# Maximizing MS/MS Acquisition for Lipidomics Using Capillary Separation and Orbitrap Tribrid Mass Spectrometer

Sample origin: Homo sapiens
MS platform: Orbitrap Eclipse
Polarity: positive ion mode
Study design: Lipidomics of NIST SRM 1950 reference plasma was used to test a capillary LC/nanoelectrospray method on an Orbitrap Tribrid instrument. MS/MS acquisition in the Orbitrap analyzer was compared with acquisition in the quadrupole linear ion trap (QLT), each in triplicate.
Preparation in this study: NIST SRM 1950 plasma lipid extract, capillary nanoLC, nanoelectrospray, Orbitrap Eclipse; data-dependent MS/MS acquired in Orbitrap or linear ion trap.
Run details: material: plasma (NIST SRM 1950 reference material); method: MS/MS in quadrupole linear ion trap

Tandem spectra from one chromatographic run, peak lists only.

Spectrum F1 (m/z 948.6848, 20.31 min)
mz,intensity
513.3301,100
457.2421,80
535.3780,46
536.5991,32
402.0150,17
449.3670,16
738.5541,15
670.7140,13
555.4010,13
436.1991,12
401.1601,12
863.2701,12
768.4690,12
446.9210,11
133.0211,10
529.4140,9
201.9700,9
259.2361,9
580.2570,9
504.5320,8
640.9350,8
424.0930,8

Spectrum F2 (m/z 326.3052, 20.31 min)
mz,intensity
88.1030,100
58.9300,98
57.0220,86
70.9850,61
242.0141,60
95.0720,57
81.1070,53
83.0630,48
121.0610,45
74.0140,41
245.2350,39
68.9650,37
123.1410,36
97.0370,33
89.0800,33
109.0100,33
202.1511,31
149.1090,30
183.1370,28
85.0610,25
133.0240,24
161.0601,24

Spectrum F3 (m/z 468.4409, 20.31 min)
mz,intensity
340.2791,100
368.3730,79
283.3420,29
123.1241,24
311.3230,17
356.7751,13
89.0221,13
142.0700,11
328.3511,11
184.2061,11
450.4070,11
154.1000,10
433.3710,9
85.0920,8
62.0400,7
133.0390,6
81.1061,6
412.3361,5
104.0781,5
451.4191,5
366.3340,5
183.8320,4

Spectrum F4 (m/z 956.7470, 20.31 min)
mz,intensity
255.2380,100
536.3990,83
227.2520,82
513.2570,65
537.2930,56
457.3721,48
537.7430,43
429.1830,26
226.8450,26
538.3871,24
234.9910,23
728.2941,22
525.4260,22
270.1210,21
862.2650,21
539.9290,20
535.3780,20
437.3380,19
505.8510,19
422.3541,19
458.1320,19
340.1390,18

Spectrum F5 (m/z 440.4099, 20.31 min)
mz,intensity
340.3820,100
283.2860,19
300.2760,13
384.3700,12
127.0130,12
123.1080,11
380.2610,10
88.9770,9
202.1281,7
102.0821,7
225.0721,6
82.9790,6
98.9980,6
177.0360,5
398.3140,5
85.0960,5
423.3270,5
405.4091,5
328.1420,5
370.3290,5
56.9690,4
80.9510,4

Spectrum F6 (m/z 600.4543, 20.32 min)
mz,intensity
88.0471,100
89.1040,30
458.1720,21
514.1880,18
102.0680,16
441.4670,14
514.5410,14
458.5270,13
442.2521,11
284.1951,9
583.3651,9
513.4390,9
545.4330,9
401.2420,9
489.3880,8
133.0320,7
527.4111,7
321.1541,7
122.9760,7
290.9791,7
500.5560,6
137.1510,6

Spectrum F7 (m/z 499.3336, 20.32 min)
mz,intensity
443.2720,100
387.2610,81
331.1440,10

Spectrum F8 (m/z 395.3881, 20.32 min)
mz,intensity
56.9310,100
71.0871,99
83.0940,81
69.0141,77
97.0341,75
85.0790,69
95.0451,69
111.0880,58
149.0370,56
81.0301,51
359.3621,48
377.3310,41
109.1161,41
135.0931,39
123.1510,33
163.0490,32
139.1460,31
121.0961,30
153.0970,29
177.1440,24
54.9641,22
125.1190,22

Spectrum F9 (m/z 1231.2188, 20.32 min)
mz,intensity
881.8670,100
367.2420,75
684.6251,65
535.3340,61
161.9380,56
341.1520,55
258.0921,52
1076.4041,52
608.9990,49
578.4910,48
431.1880,47
784.9720,47
1038.8530,45
852.1920,40
996.5671,40
661.7520,39
913.0190,33
404.7240,30
744.0190,28
339.1691,26
259.0210,25
198.9230,23

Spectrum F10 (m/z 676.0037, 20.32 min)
mz,intensity
338.4180,100
551.9660,77
383.8521,49
509.9290,37
468.1071,29
524.8541,26
583.9870,25
467.7061,24
535.3600,24
321.3101,23
425.6980,21
426.0591,16
482.7780,16
80.9061,14
135.0960,13
355.9920,12
398.8441,12
440.7111,12
83.1010,11
355.6650,11
198.2141,11
97.0240,11

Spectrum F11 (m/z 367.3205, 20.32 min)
mz,intensity
197.0201,100
111.0120,90
101.0960,89
311.0920,46
56.9211,46
129.0130,38
349.2560,31
54.9280,26
243.9821,25
83.0990,22
71.0730,18
58.9370,17
85.0581,16
255.0171,14
226.0490,11
109.0590,11
69.0150,11
97.0970,10
147.0941,10
95.1301,10
121.1350,9
123.1220,8

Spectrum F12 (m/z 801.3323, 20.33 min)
mz,intensity
184.0600,100
280.2870,43
329.4070,26
306.2510,20
785.2810,20
109.0551,20
184.8221,16
81.0020,16
324.1920,13
95.1220,13
328.2881,13
268.1581,12
96.9860,11
82.9611,11
123.0581,10
284.2560,10
281.1780,9
263.1770,8
288.0930,7
262.0641,6
228.2010,6
267.2400,6

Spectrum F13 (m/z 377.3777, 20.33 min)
mz,intensity
335.2350,100
359.2850,28
97.1090,22
95.0280,22
321.1581,21
83.0751,18
56.9641,17
80.9870,17
109.1230,15
123.1670,15
265.1571,13
69.0180,13
70.9530,11
149.0931,11
137.1101,10
110.9911,9
121.1060,9
163.1760,8
264.8140,8
89.0300,5
107.0610,5
191.2310,5

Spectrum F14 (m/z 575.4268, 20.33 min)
mz,intensity
575.4271,100
198.1150,13
557.3411,12
112.0880,10
151.0730,9
441.4831,8
96.0941,8
123.0380,8
519.2300,7
156.9790,7
95.1131,7
150.0170,6
109.0270,6
166.9451,6
557.7320,5
267.1560,4
227.1910,4
184.8110,4
216.2001,4
369.3291,4
463.2380,4
135.0900,4

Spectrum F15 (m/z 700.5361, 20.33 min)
mz,intensity
604.6191,100
227.1200,39
399.2820,29
184.0250,27
381.2790,24
339.3640,22
495.4840,22
340.3531,22
511.4011,17
239.0950,17
665.5281,15
225.0500,12
221.0560,10
382.3380,9
241.0190,9
299.1021,9
297.1550,8
109.0890,8
167.0680,7
125.0420,7
265.1790,7
301.0830,6

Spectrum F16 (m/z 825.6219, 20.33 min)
mz,intensity
441.2310,100
184.0811,42
407.3290,24
441.7050,9

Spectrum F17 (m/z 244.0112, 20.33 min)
mz,intensity
83.1101,100
54.9771,82
72.9270,29
160.0170,25
216.0300,15
111.9930,10
141.0760,7
188.0790,7
129.9240,6
85.0150,5
158.0530,5
131.9980,5
226.0270,4

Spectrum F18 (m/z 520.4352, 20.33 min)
mz,intensity
184.0840,100
102.1121,65
104.0711,64
185.0571,30
503.3590,23
448.3070,21
392.0950,19
105.1271,17
103.1130,14
504.3400,13
86.0090,7
111.1301,6
284.9191,6
465.3411,6
95.0670,5
135.0800,5
123.1060,4
301.1221,4
81.0480,4

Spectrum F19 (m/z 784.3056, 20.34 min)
mz,intensity
184.0650,100
441.2390,34
185.0110,17
95.0150,13
328.3840,12
518.0450,8
329.1270,8
96.9941,8
71.0850,7
267.2760,7
123.1090,7
80.9490,5
268.1520,5
83.1100,5
69.0000,5
97.9490,4
263.0891,4

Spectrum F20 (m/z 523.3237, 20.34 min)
mz,intensity
184.0701,100
104.0411,67
463.3141,53
505.4060,26
185.0400,21
105.0800,19
365.4200,8
403.3880,7
467.2200,6
86.0780,5
506.3191,4

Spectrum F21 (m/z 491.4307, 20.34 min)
mz,intensity
89.0090,100
435.2701,83
473.4280,64
132.9970,55
71.0720,43
379.1811,35
123.0480,35
97.0640,25
83.0511,25
100.1400,23
455.2730,20
221.2380,20
111.1180,19
431.2670,19
202.1080,18
109.1461,16
415.4490,16
56.9141,15
295.1110,14
99.1091,14
166.8291,13
184.0000,13

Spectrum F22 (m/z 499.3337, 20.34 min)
mz,intensity
444.3160,100
388.2950,51
443.2840,16
387.2250,14
73.9970,12
332.1130,5

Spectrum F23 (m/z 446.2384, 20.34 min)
mz,intensity
98.9540,100
359.9980,85
446.2420,37
359.0300,29
91.0370,24
73.0211,19
203.0750,19
204.0770,18
342.0570,18
167.0421,16
205.1080,15
149.0881,13
202.1711,9
123.1550,9
102.0340,8
341.0850,8
56.8890,7
186.1800,7
74.0121,7
168.0210,7
225.1260,7
81.0970,7

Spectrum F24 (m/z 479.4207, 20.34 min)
mz,intensity
142.0430,100
88.1110,15

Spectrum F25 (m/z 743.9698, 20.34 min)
mz,intensity
538.8600,100
511.8350,79
620.9750,65
454.8491,44
496.8980,43
489.9760,21
469.8521,17
400.9201,13
355.0500,13
427.8560,12
620.4010,9
496.5400,9
83.0310,9
510.9371,8
494.3981,8
537.9130,8
384.3620,8
398.7981,7
697.9481,7
578.7810,7
473.2310,7
561.5700,6

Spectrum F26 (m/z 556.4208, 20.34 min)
mz,intensity
283.2971,100
274.0930,50
124.1151,46
356.2791,34
242.1221,29
123.1360,10
118.0841,5
100.1360,5
138.1420,5
338.2930,5

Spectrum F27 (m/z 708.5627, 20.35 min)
mz,intensity
227.1481,100
228.2170,67
184.0641,11
691.6660,6
413.2160,4

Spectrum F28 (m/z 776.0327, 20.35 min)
mz,intensity
512.9340,100
717.8981,97
470.8750,69
580.9560,67
142.1290,53
516.7441,51
544.8141,50
355.0421,43
386.8150,41
429.0980,39
554.9470,35
428.7140,34
358.9180,29
539.9080,29
545.1510,29
607.7510,28
128.0390,25
360.9120,24
72.9690,24
566.1241,24
84.9550,24
485.7841,23

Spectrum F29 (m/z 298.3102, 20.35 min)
mz,intensity
298.3130,100
56.9951,29
227.9171,12
71.0380,9
85.0441,8
91.0950,8
54.9630,7
225.9160,6
72.9821,5
95.0071,5
99.0040,5
68.9520,4
97.0420,4
82.9560,4
83.9630,4
283.8961,4
88.0030,3
281.8640,3
81.1040,3
283.1770,3
280.2691,3
226.7970,3

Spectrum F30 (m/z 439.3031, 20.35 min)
mz,intensity
383.2281,100
271.1581,80
379.2791,47
102.0870,44
327.0930,26
215.1270,23
71.0530,10
421.2071,10
57.0360,9
109.0680,9
97.1001,9
81.0201,8
85.0350,8
123.1040,7
69.0280,7
165.1260,7
94.9871,7
315.1011,6
403.4181,6
119.0041,5
341.2100,5
233.1461,5

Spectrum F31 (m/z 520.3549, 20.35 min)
mz,intensity
184.0251,100
104.1240,66
502.4130,15
447.3130,10
391.1941,7
503.3240,7
86.0820,6
85.0681,6
135.0540,5
128.9821,5
111.0410,5
383.2501,4

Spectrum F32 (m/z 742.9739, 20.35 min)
mz,intensity
619.8810,100
495.8370,67
538.1420,55
510.7621,47
411.6510,42
453.7840,37
286.2090,32
410.7131,30
426.5050,28
537.7520,25
509.9711,24
427.0370,17
398.8711,17
360.0930,14
298.8460,14
683.2000,13
560.8090,12
563.9581,12
524.8840,12
725.6151,11
571.7920,11
299.1920,11

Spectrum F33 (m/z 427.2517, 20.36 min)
mz,intensity
203.1230,100
185.1380,32
139.1221,30
165.0961,29
71.0921,15
121.1610,12
57.0410,10
205.1140,5
81.0540,5
149.1400,5
97.1141,5

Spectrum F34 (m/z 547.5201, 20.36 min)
mz,intensity
210.1631,100
227.2621,37
530.4620,12

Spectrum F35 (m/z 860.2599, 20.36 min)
mz,intensity
282.2520,100
441.2480,90
442.3531,85
127.1390,17
239.1590,14
81.0570,9
264.2301,7
184.1391,6
95.1211,5
110.9931,4

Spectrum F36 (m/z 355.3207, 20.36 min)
mz,intensity
285.0100,100
73.0120,60
90.9820,53
67.0350,42
57.0160,35
85.0751,28
113.0790,26
95.0841,19
243.1071,16
83.0610,14
268.9560,13
70.9450,12
97.0760,12
299.0710,10
111.0250,9
303.2570,8
321.3130,8
69.0350,7
131.0180,7
338.1280,7
109.0500,6
187.0530,6

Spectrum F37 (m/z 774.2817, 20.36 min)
mz,intensity
311.3410,100
184.0311,49
310.2740,44
509.8611,33
425.7760,22
714.9641,20
541.9130,20
156.0310,17
467.8580,14
577.8550,11
155.0100,11
525.9360,9
268.2940,9
513.6840,8
185.0360,8
81.0840,8
551.9750,8
604.9681,7
95.0490,7
578.1940,7
440.8300,7
482.9100,6

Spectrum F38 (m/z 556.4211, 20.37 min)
mz,intensity
501.2961,100
284.2820,98
283.2271,79
445.2260,76
124.1340,67
357.3801,48
242.1391,48
275.0891,44
274.1150,44
125.0930,23
427.2310,18
123.1270,17
539.4910,17
243.2810,17
339.3921,15
295.2231,15
445.7760,14
284.8461,12
483.2900,12
97.0430,11
117.9280,11
242.8100,11

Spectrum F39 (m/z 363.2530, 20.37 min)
mz,intensity
148.9980,100
251.0730,67
56.9950,46
307.1081,31
123.0750,11
345.1430,7
202.0710,5
81.1150,5
95.0400,5
102.0720,4

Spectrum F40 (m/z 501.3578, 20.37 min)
mz,intensity
445.2350,100
367.3110,67
360.3440,66
111.0610,42
389.1970,36
444.2450,20
159.0380,19
95.0670,17
73.9660,16
119.0860,16
83.0710,15
68.9980,14
177.1060,11
381.1970,10
441.5060,10
419.2030,9
388.1320,9
97.1300,8
186.1861,8
165.0190,8
337.3020,7
333.1281,7

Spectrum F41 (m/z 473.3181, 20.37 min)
mz,intensity
361.1941,100
473.3160,66
417.2750,53
305.0750,17
455.4550,4
123.1600,4

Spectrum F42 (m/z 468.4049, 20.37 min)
mz,intensity
340.3011,100
368.3961,64
283.2240,25
123.0900,20
311.2870,14
328.3370,14
184.0721,13
142.0681,13
327.3611,11
133.0000,8
154.0320,7
89.1070,7
130.0250,5
109.0590,5
102.1230,5
433.4071,5
61.9930,5
56.9811,5
104.1230,4
408.1060,4

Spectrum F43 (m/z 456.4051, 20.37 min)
mz,intensity
142.0690,100
174.1761,62
283.2031,55
356.3321,14
316.2850,6
100.0900,5

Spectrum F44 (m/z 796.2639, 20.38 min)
mz,intensity
183.9800,100
737.5090,23
240.0271,16
491.1000,13
128.0540,12
347.4120,11
696.1740,11
129.1291,11
613.9951,11
613.3620,9
520.2311,8
85.9520,8
652.3331,7
490.1280,7
83.0270,7
185.1451,7
466.2641,7
248.8790,7
691.3720,6
442.4580,6
590.4230,6
532.3231,6

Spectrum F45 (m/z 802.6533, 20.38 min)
mz,intensity
465.3711,100
184.0880,22
383.3141,14
405.3150,13
360.3910,7

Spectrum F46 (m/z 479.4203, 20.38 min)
mz,intensity
142.1201,100
143.0901,34
88.0260,13

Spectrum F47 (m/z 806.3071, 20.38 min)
mz,intensity
184.0211,100
81.0041,50
490.2621,21
489.9431,18
123.1130,13
311.1250,13
109.0821,12
310.3541,11
86.0780,9
623.5571,9
83.0170,8
180.1880,7
85.0360,7
533.8561,7
468.6941,6
490.6890,6
166.0910,6
268.1030,5
138.1470,5
198.1370,5
111.0570,5
634.5040,4

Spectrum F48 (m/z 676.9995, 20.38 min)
mz,intensity
339.3370,100
338.3860,100
321.3451,32
322.3160,29
304.3590,20
97.1360,20
83.0940,14
111.1451,11
68.9871,9
109.1401,8
135.1360,8
114.1480,8
149.0750,7
125.1291,7
121.0840,7
553.0420,6
71.0860,5
123.1510,5
128.0540,5
85.0510,5
163.1371,5
100.1210,5

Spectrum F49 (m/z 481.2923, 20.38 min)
mz,intensity
421.3451,100
142.1120,84
143.1001,55
144.1111,21
88.0480,12
463.2560,12
425.3140,8
445.3240,7
95.0990,6
365.3150,5
96.9761,4
339.3000,4

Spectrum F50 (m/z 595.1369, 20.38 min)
mz,intensity
299.0461,100
354.9840,55
223.1060,20
281.0031,14
297.0270,8
282.9431,6
224.9690,6
72.9790,6
577.4960,5

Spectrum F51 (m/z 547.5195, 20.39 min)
mz,intensity
210.1620,100
211.1380,72
227.1680,39
228.1391,27
531.5320,23
184.0450,7
118.9720,7
530.5310,5

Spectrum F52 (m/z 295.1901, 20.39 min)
mz,intensity
224.9621,100
91.0691,23
73.0940,22
226.9731,13
56.9950,12

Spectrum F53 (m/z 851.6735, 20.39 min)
mz,intensity
184.0710,100
434.3540,37
369.3030,31
433.4160,27
442.2881,26
368.3641,25
458.4780,25
514.2170,24
515.3910,21
458.1040,20
459.1910,15
457.1460,10
428.3771,10
652.5360,8
441.2280,8
184.9411,7
346.2240,6
86.0670,6
513.2300,6
514.5870,6
529.3650,5
155.0730,5

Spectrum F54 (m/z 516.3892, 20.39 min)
mz,intensity
74.0500,100
102.0841,18
460.3000,15
499.3250,7
443.3980,6
119.0630,5
443.0940,5

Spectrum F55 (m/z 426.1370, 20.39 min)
mz,intensity
355.7621,100
228.9900,97
271.1251,87
88.0010,70
326.3550,57
368.2880,53
101.0100,47
202.2581,36
85.1071,31
123.1011,31
81.0131,29
184.1441,24
349.0800,24
201.9050,24
57.0670,21
314.3361,21
111.1520,19
95.0631,17
83.1040,16
324.1500,16
131.0510,15
140.0040,15

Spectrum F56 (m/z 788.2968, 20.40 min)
mz,intensity
310.2990,100
141.1561,13
267.2701,11
81.0520,10
123.1261,8
95.0780,7
292.3120,5
97.1111,5
109.1460,5
249.3121,5
71.1001,5

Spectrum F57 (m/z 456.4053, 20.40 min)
mz,intensity
142.0760,100
401.2440,58
174.1920,54
284.3040,49
143.0480,45
175.1830,30
283.3090,23
357.3281,18
345.1880,17
100.0650,6
317.2320,5
78.0270,5
356.3440,5
118.0701,4

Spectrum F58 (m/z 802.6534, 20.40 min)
mz,intensity
465.3180,100
466.3910,89
384.2961,18
183.9960,16
405.3061,13
406.2820,10
383.2330,10
282.3210,8
360.2770,6
361.1880,5
185.1341,5
181.0650,4

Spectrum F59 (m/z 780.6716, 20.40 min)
mz,intensity
184.0750,100
339.3640,47
340.3620,30
338.3670,30
322.2280,17
304.3521,13
83.0300,10
321.3100,9
86.1181,8
323.2591,7
81.1050,6
121.1241,5
111.1260,5
123.1210,5
305.2771,5
125.1070,5
95.0771,5
128.1620,4

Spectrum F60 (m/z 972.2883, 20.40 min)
mz,intensity
384.8521,100
356.9290,64
468.8321,61
426.7540,58
738.1180,48
756.2150,44
552.9730,37
398.7330,33
696.0760,31
511.1711,27
654.1451,26
484.8330,21
467.7310,20
714.0960,20
383.7280,20
510.7570,20
525.8521,18
440.9491,18
483.9600,17
542.8680,17
740.1631,17
629.1661,16

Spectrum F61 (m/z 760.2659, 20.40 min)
mz,intensity
239.2921,100
184.0721,47
282.2021,21
128.0680,17
85.1070,6
95.0840,5
287.2361,4
109.0880,4

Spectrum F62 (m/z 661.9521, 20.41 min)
mz,intensity
184.1810,100
538.0080,36
510.8800,34
619.8800,27
166.0990,26
426.8550,22
411.7670,22
67.0201,22
495.7870,20
202.1460,16
468.7930,14
453.9931,14
453.6620,12
383.7661,8
524.8831,7
158.0831,7
482.8640,6
509.8221,6
398.7800,5
577.7460,5
83.0561,5

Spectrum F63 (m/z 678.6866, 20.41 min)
mz,intensity
340.3300,100
339.3720,96
341.3680,36
338.3530,36
323.2801,31
322.3120,29
97.1320,20
305.2920,18
83.0990,17
304.3541,17
184.0370,15
111.1120,14
324.3500,12
321.3370,11
81.0660,11
68.9990,10
95.0430,10
114.0960,9
135.1270,8
85.0411,7
303.3130,7
125.0341,7
